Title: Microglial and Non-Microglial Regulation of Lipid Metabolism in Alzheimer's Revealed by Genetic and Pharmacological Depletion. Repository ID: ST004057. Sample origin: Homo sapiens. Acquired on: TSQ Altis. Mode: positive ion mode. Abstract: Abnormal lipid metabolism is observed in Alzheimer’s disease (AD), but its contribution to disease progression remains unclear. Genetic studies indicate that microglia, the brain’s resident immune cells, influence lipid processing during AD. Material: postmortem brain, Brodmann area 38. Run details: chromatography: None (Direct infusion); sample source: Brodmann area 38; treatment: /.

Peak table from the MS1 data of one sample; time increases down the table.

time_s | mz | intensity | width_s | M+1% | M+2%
338 | 839.6 | 3.6e5 | 30 | - | -
338 | 949.9 | 3.6e5 | 18 | - | -
338 | 828.8 | 3.4e5 | 15 | - | -
338 | 984.6 | 3.4e5 | 17 | - | -
338 | 971.5 | 3.1e5 | 24 | - | -
338 | 721.2 | 2.9e5 | 11 | - | -
338 | 978.0 | 2.9e5 | 56 | 92 | -
338 | 973.6 | 2.9e5 | 7 | - | -
338 | 938.5 | 2.9e5 | 27 | - | -
338 | 716.8 | 2.9e5 | 28 | - | -
338 | 702.1 | 2.8e5 | 9 | - | -
339 | 806.3 | 4.9e5 | 10 | - | -
339 | 697.1 | 4.6e5 | 8 | - | -
339 | 840.1 | 3.5e5 | 7 | - | -
339 | 632.4 | 3.1e5 | 4 | - | -
339 | 970.5 | 3.0e5 | 42 | - | -
339 | 719.1 | 2.9e5 | 4 | - | -
340 | 713.7 | 7.8e5 | 20 | - | -
340 | 720.0 | 3.8e5 | 14 | - | -
340 | 830.9 | 3.8e5 | 6 | - | -
340 | 865.3 | 3.3e5 | 9 | - | -
340 | 727.8 | 3.1e5 | 7 | - | -
340 | 858.9 | 3.0e5 | 14 | - | -
340 | 857.2 | 2.9e5 | 11 | - | -
341 | 689.1 | 4.5e5 | 290 | - | -
341 | 715.4 | 3.7e5 | 20 | - | -
341 | 931.9 | 3.7e5 | 299 | - | -
341 | 884.8 | 3.1e5 | 9 | - | -
341 | 643.3 | 3.0e5 | 30 | - | -
341 | 975.4 | 3.0e5 | 42 | - | -
341 | 919.4 | 2.9e5 | 29 | - | -
341 | 652.3 | 4.3e5 | 75 | - | -
341 | 705.3 | 4.1e5 | 42 | - | -
341 | 727.4 | 3.5e5 | 345 | - | -
341 | 721.5 | 3.4e5 | 9 | - | -
342 | 625.8 | 3.8e5 | 8 | - | -
342 | 606.2 | 3.7e5 | 20 | - | -
342 | 638.2 | 3.1e5 | 24 | - | -
342 | 941.6 | 2.9e5 | 39 | - | -
343 | 723.6 | 1.2e6 | 16 | - | -
343 | 749.7 | 4.1e5 | 40 | - | -
343 | 616.3 | 3.7e5 | 22 | - | -
343 | 635.2 | 3.6e5 | 296 | - | -
343 | 841.0 | 3.5e5 | 11 | - | -
343 | 859.9 | 3.5e5 | 9 | - | -
344 | 605.3 | 4.7e5 | 26 | - | -
344 | 720.5 | 4.3e5 | 33 | - | -
344 | 750.2 | 4.2e5 | 5 | - | -
344 | 607.9 | 4.0e5 | 8 | - | -
344 | 728.3 | 3.7e5 | 33 | - | -
344 | 701.0 | 3.5e5 | 14 | - | -
344 | 959.6 | 3.2e5 | 20 | - | -
344 | 855.3 | 3.1e5 | 15 | - | -
344 | 901.6 | 3.1e5 | 26 | - | -
344 | 690.5 | 2.9e5 | 13 | - | -
345 | 651.7 | 9.5e5 | 9 | 40 | -
345 | 747.7 | 4.5e5 | 11 | - | -
345 | 710.2 | 3.8e5 | 6 | - | -
345 | 640.2 | 3.3e5 | 8 | - | -
345 | 857.7 | 3.2e5 | 30 | - | -
345 | 823.9 | 3.2e5 | 10 | - | -
345 | 956.6 | 3.1e5 | 16 | - | -
345 | 905.5 | 2.9e5 | 14 | - | -
345 | 660.9 | 3.5e5 | 11 | - | -
345 | 715.0 | 3.2e5 | 7 | - | -
345 | 685.1 | 3.1e5 | 12 | - | -
345 | 729.6 | 3.1e5 | 38 | - | -
345 | 974.8 | 3.0e5 | 71 | - | -
346 | 703.7 | 4.6e5 | 15 | - | -
346 | 746.4 | 3.9e5 | 9 | - | -
346 | 722.1 | 3.8e5 | 7 | - | -
346 | 673.6 | 3.5e5 | 6 | - | -
346 | 830.0 | 3.2e5 | 29 | - | -
346 | 917.8 | 3.1e5 | 10 | - | -
346 | 885.7 | 3.0e5 | 75 | - | -
347 | 691.7 | 4.1e5 | 22 | - | -
347 | 884.0 | 4.0e5 | 12 | - | -
347 | 640.5 | 3.8e5 | 27 | - | -
347 | 716.3 | 3.4e5 | 24 | - | -
347 | 909.1 | 3.3e5 | 4 | - | -
347 | 966.4 | 3.3e5 | 42 | - | -
347 | 614.1 | 3.1e5 | 18 | - | -
347 | 955.8 | 3.1e5 | 16 | - | -
347 | 935.7 | 2.9e5 | 53 | - | -
348 | 779.9 | 7.7e5 | 6 | - | -
348 | 750.6 | 5.5e5 | 18 | - | -
348 | 802.9 | 4.1e5 | 6 | - | -
348 | 923.8 | 3.7e5 | 23 | - | -
348 | 831.0 | 3.6e5 | 7 | - | -
348 | 632.3 | 3.3e5 | 10 | - | -
348 | 688.0 | 3.0e5 | 15 | - | -
349 | 842.6 | 7.5e5 | 14 | - | -
349 | 664.9 | 4.2e5 | 6 | - | -
349 | 603.4 | 3.3e5 | 6 | - | -
349 | 942.6 | 3.2e5 | 23 | 94 | -
349 | 853.2 | 3.0e5 | 6 | - | -
349 | 674.3 | 5.8e5 | 59 | - | -
349 | 605.5 | 3.8e5 | 6 | - | -
349 | 839.4 | 3.4e5 | 8 | - | -
349 | 829.2 | 3.4e5 | 6 | - | -
349 | 664.1 | 3.3e5 | 18 | - | -
349 | 703.2 | 3.2e5 | 35 | - | -
349 | 726.2 | 3.2e5 | 8 | - | -
350 | 635.7 | 4.1e5 | 53 | - | -
350 | 961.6 | 4.0e5 | 14 | - | -
350 | 650.3 | 3.6e5 | 5 | - | -
350 | 631.0 | 3.3e5 | 16 | - | -
350 | 972.0 | 3.0e5 | 31 | - | -
351 | 730.8 | 5.3e5 | 39 | - | -
351 | 620.7 | 4.3e5 | 18 | - | -
351 | 604.8 | 3.4e5 | 10 | - | -
351 | 649.6 | 3.2e5 | 8 | - | -
351 | 973.9 | 3.1e5 | 35 | - | -
352 | 601.3 | 5.5e5 | 10 | - | -
352 | 860.6 | 4.7e5 | 22 | - | -
352 | 657.5 | 3.4e5 | 23 | - | -
352 | 852.1 | 3.1e5 | 8 | - | -
352 | 878.2 | 2.9e5 | 19 | - | -
352 | 874.9 | 2.9e5 | 9 | - | -
352 | 989.9 | 2.8e5 | 15 | - | -
353 | 615.4 | 3.6e5 | 26 | - | -
353 | 698.7 | 3.5e5 | 6 | - | -
353 | 612.7 | 3.3e5 | 37 | - | -
353 | 687.5 | 3.2e5 | 7 | - | -
353 | 872.1 | 3.0e5 | 16 | - | -
353 | 627.3 | 2.8e5 | 8 | - | -
354 | 893.1 | 4.2e5 | 6 | 64 | -
354 | 617.4 | 3.5e5 | 15 | - | -
354 | 677.4 | 3.1e5 | 24 | - | -
354 | 837.6 | 3.1e5 | 34 | - | -
354 | 886.5 | 3.0e5 | 49 | - | -
354 | 979.5 | 3.0e5 | 59 | - | -
354 | 753.1 | 4.9e5 | 4 | - | -
354 | 646.7 | 4.2e5 | 10 | - | -
354 | 827.7 | 3.5e5 | 9 | - | -
354 | 902.7 | 3.2e5 | 51 | - | -
354 | 843.1 | 3.2e5 | 23 | - | -
354 | 658.3 | 3.0e5 | 10 | - | -
354 | 926.8 | 3.0e5 | 26 | - | -
354 | 729.0 | 2.9e5 | 8 | - | -
355 | 709.8 | 4.0e5 | 3 | - | -
355 | 967.6 | 2.9e5 | 12 | - | -
356 | 688.7 | 3.6e5 | 27 | - | -
356 | 911.6 | 3.3e5 | 16 | - | -
356 | 641.6 | 3.3e5 | 34 | - | -
356 | 655.8 | 3.2e5 | 35 | - | -
356 | 857.6 | 3.1e5 | 16 | - | -
357 | 750.6 | 5.9e5 | 14 | - | -
357 | 901.8 | 4.0e5 | 22 | - | -
357 | 613.7 | 3.8e5 | 5 | - | -
357 | 634.5 | 3.6e5 | 6 | - | -
357 | 998.6 | 3.4e5 | 30 | - | -
357 | 901.1 | 3.2e5 | 11 | - | -
357 | 722.7 | 3.0e5 | 3 | - | -
357 | 907.6 | 2.9e5 | 22 | - | -
357 | 873.4 | 2.9e5 | 28 | - | -
358 | 645.4 | 5.0e5 | 73 | - | -
358 | 860.4 | 4.4e5 | 8 | - | -
358 | 699.2 | 3.9e5 | 17 | - | -
358 | 717.6 | 3.4e5 | 16 | - | -
358 | 890.8 | 3.0e5 | 29 | - | -
358 | 905.7 | 2.9e5 | 28 | - | -
358 | 627.8 | 2.9e5 | 15 | - | -
358 | 936.1 | 2.9e5 | 7 | - | -
358 | 665.0 | 4.5e5 | 8 | - | -
358 | 609.5 | 3.9e5 | 23 | - | -
358 | 728.6 | 3.9e5 | 41 | - | -
358 | 921.7 | 3.5e5 | 24 | - | -
358 | 894.8 | 3.4e5 | 13 | - | -
358 | 620.6 | 3.3e5 | 6 | - | -
358 | 874.6 | 3.2e5 | 84 | - | -
358 | 978.6 | 3.0e5 | 26 | - | -
359 | 723.5 | 9.7e5 | 20 | - | -
359 | 926.5 | 4.1e5 | 5 | - | -
359 | 667.5 | 3.2e5 | 38 | - | -
360 | 746.6 | 5.2e5 | 46 | - | -
360 | 708.9 | 3.9e5 | 6 | - | -
360 | 642.8 | 3.6e5 | 43 | - | -
360 | 949.2 | 3.0e5 | 14 | - | -
360 | 916.6 | 3.0e5 | 30 | - | -
360 | 857.0 | 2.9e5 | 12 | - | -
361 | 651.4 | 6.9e5 | 59 | - | -
361 | 807.0 | 5.5e5 | 9 | - | -
361 | 673.7 | 4.4e5 | 9 | - | -
361 | 844.5 | 4.4e5 | 6 | - | -
361 | 691.3 | 4.2e5 | 26 | - | -
361 | 617.5 | 4.0e5 | 6 | - | -
361 | 664.8 | 4.0e5 | 18 | - | -
361 | 620.1 | 3.8e5 | 10 | - | -
361 | 718.8 | 3.7e5 | 14 | - | -
361 | 618.3 | 3.4e5 | 22 | - | -
361 | 882.8 | 3.2e5 | 8 | - | -
362 | 748.4 | 5.0e5 | 25 | - | -
362 | 650.0 | 4.0e5 | 22 | - | -
362 | 672.9 | 3.9e5 | 22 | - | -
362 | 685.9 | 3.3e5 | 10 | - | -
362 | 642.3 | 3.1e5 | 34 | - | -
362 | 809.6 | 4.9e5 | 12 | - | -
362 | 914.1 | 4.2e5 | 26 | - | -
362 | 676.9 | 3.8e5 | 32 | - | -
362 | 952.6 | 3.8e5 | 40 | - | -
362 | 839.7 | 3.7e5 | 20 | - | -
362 | 703.1 | 3.4e5 | 23 | - | -
362 | 615.7 | 3.3e5 | 40 | - | -
362 | 658.7 | 3.1e5 | 39 | - | -
363 | 858.6 | 5.1e5 | 26 | 83 | -
363 | 732.6 | 4.9e5 | 36 | - | -
363 | 670.0 | 4.4e5 | 9 | - | -
363 | 633.6 | 3.4e5 | 24 | - | -
363 | 962.8 | 3.4e5 | 55 | - | -
363 | 935.8 | 3.0e5 | 18 | - | -
364 | 730.2 | 4.6e5 | 34 | - | -
364 | 749.4 | 4.4e5 | 11 | - | -
364 | 826.5 | 4.1e5 | 63 | 77 | -
364 | 627.5 | 3.1e5 | 17 | - | -
364 | 996.8 | 2.9e5 | 32 | - | -
365 | 780.6 | 1.3e6 | 30 | - | -
365 | 674.5 | 5.6e5 | 14 | - | -
365 | 638.6 | 4.1e5 | 32 | - | -
365 | 997.9 | 4.1e5 | 22 | - | -
365 | 986.0 | 3.2e5 | 31 | - | -
365 | 940.9 | 3.1e5 | 39 | - | -
365 | 920.5 | 3.1e5 | 14 | - | -
365 | 706.1 | 2.9e5 | 10 | - | -
365 | 990.7 | 2.9e5 | 23 | - | -
366 | 704.7 | 6.6e5 | 6 | - | -
366 | 704.0 | 4.9e5 | 14 | - | -
366 | 621.3 | 4.2e5 | 56 | - | -
366 | 721.4 | 4.0e5 | 33 | - | -
366 | 851.6 | 3.5e5 | 23 | - | -
366 | 865.4 | 3.4e5 | 18 | - | -
366 | 626.6 | 3.2e5 | 40 | - | -
366 | 892.6 | 2.9e5 | 17 | - | -
366 | 689.3 | 5.3e5 | 24 | - | -
366 | 859.6 | 4.7e5 | 22 | - | -
366 | 944.5 | 4.0e5 | 10 | - | -
366 | 838.2 | 3.4e5 | 9 | - | -
366 | 877.8 | 3.1e5 | 20 | - | -
366 | 660.3 | 2.9e5 | 10 | - | -
367 | 807.8 | 5.4e5 | 5 | - | -
367 | 634.0 | 4.6e5 | 14 | - | -
367 | 748.8 | 4.2e5 | 7 | - | -
367 | 896.6 | 3.0e5 | 8 | - | -
368 | 724.8 | 5.9e5 | 12 | - | -
368 | 709.9 | 3.4e5 | 7 | - | -
368 | 623.4 | 3.3e5 | 12 | - | -
368 | 932.8 | 3.2e5 | 55 | - | -
368 | 641.2 | 3.1e5 | 22 | - | -
368 | 614.0 | 3.1e5 | 11 | - | -
369 | 826.8 | 4.3e5 | 23 | - | -
369 | 811.8 | 3.9e5 | 6 | - | -
369 | 827.8 | 3.9e5 | 26 | - | -
369 | 698.5 | 3.9e5 | 26 | - | -
369 | 655.4 | 3.8e5 | 22 | - | -
369 | 901.4 | 3.3e5 | 11 | - | -
369 | 845.1 | 2.9e5 | 5 | - | -
370 | 709.5 | 6.8e5 | 28 | - | -
370 | 631.2 | 4.3e5 | 6 | - | -
370 | 853.1 | 4.0e5 | 10 | - | -
370 | 878.7 | 3.8e5 | 55 | - | -
370 | 620.5 | 3.3e5 | 17 | - | -
370 | 668.3 | 3.3e5 | 18 | - | -
370 | 632.0 | 3.3e5 | 6 | - | -
370 | 747.4 | 5.3e5 | 41 | - | -
370 | 718.9 | 5.0e5 | 17 | - | -
370 | 744.6 | 3.8e5 | 54 | - | -
370 | 912.0 | 3.4e5 | 14 | - | -
371 | 664.5 | 4.3e5 | 9 | - | -
371 | 600.9 | 4.0e5 | 38 | - | -
371 | 603.3 | 3.7e5 | 22 | - | -
371 | 928.6 | 3.5e5 | 31 | - | -
371 | 967.5 | 3.2e5 | 30 | - | -
371 | 717.2 | 2.8e5 | 30 | - | -
372 | 749.0 | 4.7e5 | 6 | - | -
372 | 860.3 | 3.9e5 | 12 | - | -
372 | 617.0 | 3.7e5 | 30 | - | -
372 | 617.8 | 3.5e5 | 24 | - | -
372 | 864.5 | 3.4e5 | 20 | - | -
372 | 869.8 | 3.2e5 | 29 | - | -
372 | 857.4 | 3.1e5 | 19 | - | -
372 | 677.3 | 2.9e5 | 7 | - | -
373 | 674.3 | 6.1e5 | 27 | - | -
373 | 645.7 | 3.9e5 | 11 | - | -
373 | 699.1 | 3.6e5 | 12 | - | -
373 | 718.2 | 3.5e5 | 16 | - | -
373 | 837.5 | 3.5e5 | 17 | - | -
373 | 672.7 | 3.5e5 | 24 | - | -
373 | 678.1 | 3.4e5 | 6 | - | -
373 | 633.1 | 3.0e5 | 18 | - | -
373 | 900.1 | 2.9e5 | 9 | - | -
373 | 971.5 | 2.8e5 | 12 | - | -
374 | 606.5 | 4.2e5 | 6 | - | -
374 | 637.4 | 3.9e5 | 6 | - | -
374 | 643.4 | 3.1e5 | 7 | - | -
374 | 978.9 | 3.0e5 | 15 | - | -
374 | 644.7 | 4.3e5 | 26 | - | -
374 | 749.7 | 4.0e5 | 25 | - | -
374 | 618.6 | 3.5e5 | 59 | - | -
374 | 671.1 | 3.3e5 | 6 | - | -
374 | 936.8 | 3.1e5 | 26 | - | -
375 | 665.3 | 4.0e5 | 7 | - | -
375 | 603.0 | 3.6e5 | 15 | - | -
375 | 916.1 | 3.2e5 | 18 | - | -
375 | 689.8 | 3.1e5 | 22 | - | -
376 | 806.9 | 5.2e5 | 6 | - | -
376 | 733.2 | 5.1e5 | 14 | - | -
376 | 653.7 | 4.5e5 | 14 | - | -
376 | 714.8 | 3.7e5 | 26 | - | -
376 | 911.1 | 2.9e5 | 38 | - | -
377 | 700.8 | 5.2e5 | 17 | - | -
377 | 732.7 | 4.1e5 | 6 | - | -
377 | 716.7 | 3.3e5 | 24 | - | -
377 | 956.4 | 3.2e5 | 22 | - | -
377 | 649.5 | 3.1e5 | 10 | - | -
377 | 861.0 | 3.1e5 | 18 | - | -
377 | 602.0 | 2.9e5 | 10 | - | -
378 | 762.6 | 7.2e5 | 37 | - | -
378 | 609.7 | 4.4e5 | 18 | - | -
378 | 879.7 | 2.9e5 | 21 | - | -
378 | 699.4 | 5.0e5 | 26 | - | -
378 | 621.0 | 4.8e5 | 26 | - | -
378 | 676.9 | 3.7e5 | 14 | - | -
378 | 660.2 | 3.6e5 | 10 | - | -
378 | 659.2 | 3.3e5 | 6 | - | -
378 | 909.2 | 3.3e5 | 23 | - | -
378 | 925.7 | 3.1e5 | 24 | - | -
378 | 690.0 | 3.0e5 | 12 | - | -
379 | 625.4 | 7.9e5 | 6 | - | -
379 | 710.5 | 6.4e5 | 38 | - | -
379 | 708.1 | 4.1e5 | 8 | - | -
379 | 989.3 | 3.3e5 | 23 | - | -
379 | 903.4 | 3.2e5 | 21 | - | -
379 | 919.8 | 3.1e5 | 34 | - | -
380 | 698.9 | 5.1e5 | 12 | - | -
380 | 647.3 | 4.1e5 | 16 | - | -
380 | 639.3 | 4.0e5 | 55 | - | -
380 | 701.6 | 3.6e5 | 32 | - | -
380 | 646.4 | 3.0e5 | 17 | - | -
381 | 943.7 | 4.4e5 | 54 | - | -
381 | 683.8 | 4.3e5 | 6 | - | -
381 | 647.7 | 4.1e5 | 34 | - | -
381 | 621.5 | 4.1e5 | 6 | - | -
381 | 827.4 | 3.8e5 | 19 | - | -
381 | 633.6 | 3.6e5 | 20 | - | -
381 | 911.7 | 3.1e5 | 11 | - | -
381 | 968.7 | 3.0e5 | 25 | - | -
382 | 664.8 | 5.8e5 | 26 | - | -
382 | 666.5 | 5.2e5 | 23 | - | -
382 | 828.6 | 4.3e5 | 43 | - | -
382 | 675.9 | 4.2e5 | 9 | - | -
382 | 871.6 | 3.4e5 | 58 | - | -
382 | 746.1 | 3.4e5 | 30 | - | -
382 | 630.9 | 3.0e5 | 5 | - | -
382 | 996.7 | 2.8e5 | 19 | - | -
382 | 710.0 | 4.0e5 | 10 | - | -
382 | 664.2 | 3.8e5 | 16 | - | -
382 | 853.9 | 3.7e5 | 6 | - | -
382 | 909.7 | 3.4e5 | 22 | - | -
383 | 785.7 | 6.5e5 | 5 | - | -
383 | 748.4 | 4.7e5 | 17 | - | -
383 | 839.8 | 4.1e5 | 14 | - | -
383 | 720.0 | 3.8e5 | 34 | - | -
383 | 905.8 | 3.2e5 | 9 | - | -
383 | 685.3 | 2.9e5 | 55 | - | -
384 | 779.2 | 6.5e5 | 9 | - | -
384 | 615.5 | 4.4e5 | 13 | - | -
384 | 772.1 | 4.3e5 | 29 | - | -
384 | 749.7 | 4.3e5 | 14 | - | -
384 | 657.8 | 4.1e5 | 26 | - | -
384 | 661.1 | 3.9e5 | 11 | - | -
384 | 884.8 | 3.6e5 | 24 | - | -
384 | 957.9 | 3.4e5 | 26 | - | -
384 | 963.9 | 3.1e5 | 18 | - | -
384 | 897.4 | 3.0e5 | 22 | - | -
384 | 898.6 | 3.0e5 | 6 | - | -
384 | 967.6 | 2.9e5 | 27 | - | -
384 | 937.5 | 2.9e5 | 37 | - | -
384 | 904.0 | 2.9e5 | 24 | - | -
385 | 724.9 | 4.8e5 | 7 | - | -
385 | 861.6 | 4.4e5 | 14 | - | -
385 | 915.7 | 4.2e5 | 364 | - | -
385 | 912.6 | 3.7e5 | 27 | - | -
385 | 880.6 | 3.5e5 | 46 | - | -
386 | 778.3 | 5.9e5 | 14 | - | -
386 | 994.0 | 4.4e5 | 18 | - | -
386 | 705.8 | 4.4e5 | 29 | - | -
386 | 661.9 | 4.2e5 | 19 | - | -
386 | 813.3 | 4.1e5 | 5 | - | -
386 | 640.6 | 4.0e5 | 7 | - | -
386 | 605.0 | 3.6e5 | 25 | - | -
386 | 912.9 | 3.3e5 | 47 | - | -
386 | 890.7 | 3.2e5 | 12 | - | -
386 | 838.9 | 3.1e5 | 18 | - | -
386 | 780.7 | 1.2e6 | 23 | - | -
386 | 710.9 | 5.7e5 | 6 | - | -
386 | 956.8 | 3.3e5 | 26 | - | -
386 | 623.4 | 3.0e5 | 21 | - | -
386 | 953.0 | 3.0e5 | 29 | 77 | -
387 | 811.8 | 4.1e5 | 5 | - | -
387 | 667.0 | 3.6e5 | 40 | - | -
